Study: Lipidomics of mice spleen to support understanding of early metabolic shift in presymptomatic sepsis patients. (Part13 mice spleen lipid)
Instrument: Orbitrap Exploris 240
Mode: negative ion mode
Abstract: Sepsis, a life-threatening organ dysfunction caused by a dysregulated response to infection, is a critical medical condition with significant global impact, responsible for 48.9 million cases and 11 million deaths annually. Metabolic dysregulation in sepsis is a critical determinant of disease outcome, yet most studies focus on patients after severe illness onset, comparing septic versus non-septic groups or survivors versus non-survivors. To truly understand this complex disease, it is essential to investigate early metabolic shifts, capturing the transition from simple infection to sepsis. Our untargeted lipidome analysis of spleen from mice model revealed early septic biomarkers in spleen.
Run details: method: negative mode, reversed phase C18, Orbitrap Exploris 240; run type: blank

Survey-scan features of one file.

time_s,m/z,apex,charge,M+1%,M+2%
5,602.793,2.6e4,-,-,-
9,725.123,2.5e4,-,-,-
12,336.859,2.8e4,-,-,-
14,280.905,2.9e4,-,-,-
14,458.861,2.3e4,-,-,-
15,588.820,2.4e4,-,-,-
17,590.835,3.3e4,-,-,-
17,453.859,2.4e4,-,-,-
17,521.846,2.6e4,-,-,-
17,524.789,2.4e4,-,-,-
19,606.808,2.3e4,-,-,-
20,458.839,2.6e4,-,-,-
20,281.854,2.3e4,-,-,-
22,359.974,2.6e4,-,-,-
22,316.764,2.3e4,-,-,-
22,602.794,2.3e4,-,-,-
24,465.247,2.7e4,-,-,-
24,703.747,2.4e4,-,-,-
24,585.981,2.3e4,-,-,-
24,238.871,2.3e4,-,-,-
25,550.799,3.2e4,-,-,-
26,618.786,2.9e4,-,-,-
26,596.010,2.8e4,-,-,-
26,528.863,2.3e4,-,-,-
27,722.795,2.7e4,-,-,-
27,323.997,2.4e4,-,-,-
28,722.732,2.4e4,-,-,-
28,595.121,2.6e4,-,-,-
28,457.879,2.5e4,-,-,-
30,441.892,2.3e4,-,-,-
30,381.859,2.3e4,-,-,-
31,310.905,2.9e4,-,-,-
32,503.140,2.5e4,-,-,-
32,361.889,5.8e4,-,-,-
32,222.842,4.0e4,-,-,-
32,307.935,3.4e4,-,-,-
32,247.810,3.1e4,-,-,-
33,344.865,5.0e4,-,-,-
33,346.881,4.1e4,-,-,-
33,240.856,4.1e4,-,-,-
34,395.908,2.8e4,-,-,-
34,401.882,2.4e4,-,-,-
34,333.895,2.3e4,-,-,-
34,435.893,5.2e4,-,-,-
34,462.879,4.1e4,-,-,-
34,299.919,3.7e4,-,-,-
34,531.883,3.5e4,-,-,-
34,770.799,3.3e4,-,-,-
34,287.002,3.0e4,-,-,-
35,536.884,5.7e4,-,-,-
35,530.867,5.6e4,-,-,-
35,458.879,5.6e4,-,-,-
35,734.829,5.6e4,-,-,-
35,308.916,5.5e4,-,-,-
35,776.813,5.5e4,-,-,-
35,526.868,5.3e4,-,-,-
35,916.800,5.2e4,-,-,-
35,401.925,5.2e4,-,-,-
35,326.903,5.2e4,-,-,-
35,430.928,5.0e4,-,-,-
35,436.877,4.6e4,-,-,-
35,498.916,4.6e4,-,-,-
35,240.929,4.5e4,-,-,-
35,404.882,4.3e4,-,-,-
35,201.849,4.1e4,-,-,-
35,396.891,3.8e4,-,-,-
35,605.844,3.7e4,-,-,-
35,574.849,3.6e4,-,-,-
35,696.861,3.4e4,-,-,-
35,503.882,3.4e4,-,-,-
35,507.876,3.4e4,-,-,-
35,951.234,3.0e4,-,-,-
35,667.857,2.6e4,-,-,-
35,475.887,2.4e4,-,-,-
36,504.864,5.4e4,-,-,-
36,322.904,5.0e4,-,-,-
36,231.946,4.9e4,-,-,-
36,439.888,4.2e4,-,-,-
36,802.818,4.0e4,-,-,-
36,628.874,4.0e4,-,-,-
36,468.896,3.8e4,-,-,-
36,226.987,3.5e4,-,-,-
36,334.897,3.4e4,-,-,-
36,860.787,3.1e4,-,-,-
36,796.799,2.8e4,-,-,-
36,1052.771,2.8e4,-,-,-
36,329.085,2.4e4,-,-,-
36,560.886,4.1e4,-,-,-
36,261.914,3.6e4,-,-,-
36,465.876,3.2e4,-,-,-
36,728.812,3.1e4,-,-,-
37,774.809,5.7e4,-,-,-
37,660.824,4.8e4,-,-,-
37,312.982,4.8e4,-,-,-
37,329.902,4.8e4,-,-,-
37,452.862,3.5e4,-,-,-
37,650.807,3.3e4,-,-,-
37,634.823,3.2e4,-,-,-
37,718.792,3.2e4,-,-,-
37,786.778,2.8e4,-,-,-
37,301.006,2.4e4,-,-,-
37,631.820,2.4e4,-,-,-
38,424.911,5.6e4,-,-,-
38,358.987,4.6e4,-,-,-
38,316.887,4.5e4,-,-,-
38,492.899,3.9e4,-,-,-
38,248.981,3.9e4,-,-,-
38,327.015,3.8e4,-,-,-
38,384.875,3.7e4,-,-,-
38,842.794,3.3e4,-,-,-
38,566.836,3.3e4,-,-,-
38,301.914,3.2e4,-,-,-
38,622.857,3.1e4,-,-,-
38,563.834,2.7e4,-,-,-
38,441.891,2.3e4,-,-,-
38,220.986,4.5e4,-,-,-
38,459.859,3.4e4,-,-,-
38,514.833,3.3e4,-,-,-
38,387.860,2.9e4,-,-,-
38,247.984,2.8e4,-,-,-
39,201.113,5.5e4,-,-,-
39,405.925,4.1e4,-,-,-
39,836.778,3.0e4,-,-,-
39,722.794,2.8e4,-,-,-
39,712.775,2.7e4,-,-,-
39,657.806,2.4e4,-,-,-
40,367.900,4.9e4,-,-,-
40,301.931,4.7e4,-,-,-
40,299.026,4.3e4,-,-,-
40,339.956,3.8e4,-,-,-
40,225.025,3.6e4,-,-,-
40,377.929,3.5e4,-,-,-
40,458.861,2.8e4,-,-,-
40,433.006,4.4e4,-,-,-
40,385.961,4.3e4,-,-,-
40,291.903,3.8e4,-,-,-
40,391.872,3.1e4,-,-,-
40,427.858,2.7e4,-,-,-
40,293.883,2.4e4,-,-,-
41,401.034,3.1e4,-,-,-
42,744.140,2.7e4,-,-,-
42,652.105,2.9e4,-,-,-
42,589.817,2.6e4,-,-,-
42,526.848,2.3e4,-,-,-
43,461.019,5.7e4,1,32,-
43,439.922,5.5e4,-,-,-
43,479.944,5.3e4,-,-,-
43,248.849,4.3e4,-,-,-
43,373.045,3.8e4,-,-,-
43,227.129,3.7e4,-,-,-
43,326.755,3.2e4,-,-,-
43,525.950,2.7e4,-,-,-
43,507.025,5.1e4,1,42,-
43,279.895,4.0e4,-,-,-
43,441.920,3.4e4,-,-,-
43,684.827,2.4e4,-,-,-
43,267.848,2.3e4,-,-,-
44,283.191,5.7e4,-,-,-
44,246.965,4.1e4,-,-,-
44,285.207,3.5e4,-,-,-
44,551.799,2.9e4,-,-,-
44,628.807,2.8e4,-,-,-
44,548.852,2.5e4,-,-,-
44,298.156,2.3e4,-,-,-
45,371.041,4.9e4,-,-,-
45,313.856,4.2e4,-,-,-
45,452.844,3.9e4,-,-,-
45,498.848,3.7e4,-,-,-
45,451.969,3.7e4,-,-,-
45,453.842,3.6e4,-,-,-
45,304.925,2.8e4,-,-,-
45,225.001,2.7e4,-,-,-
45,690.779,2.6e4,-,-,-
45,618.786,2.5e4,-,-,-
45,528.863,2.4e4,-,-,-
45,327.034,5.5e4,-,-,-
45,425.933,4.6e4,-,-,-
45,386.931,3.8e4,-,-,-
45,405.011,3.1e4,-,-,-
45,550.799,3.1e4,-,-,-
45,257.955,2.9e4,-,-,-
45,324.882,2.7e4,-,-,-
45,247.840,2.6e4,-,-,-
45,879.215,2.3e4,-,-,-
46,210.884,4.0e4,-,-,-
46,246.852,3.4e4,-,-,-
46,258.952,3.3e4,-,-,-
46,716.778,3.3e4,-,-,-
46,222.028,3.0e4,-,-,-
46,253.960,2.7e4,-,-,-
47,430.067,4.4e4,-,-,-
47,535.038,4.1e4,-,-,-
47,706.759,3.5e4,-,-,-
47,521.829,2.9e4,-,-,-
47,227.495,2.8e4,-,-,-
47,307.897,2.7e4,-,-,-
47,563.991,2.6e4,-,-,-
47,495.845,2.3e4,-,-,-
47,553.963,5.1e4,-,-,-
47,257.176,4.5e4,-,-,-
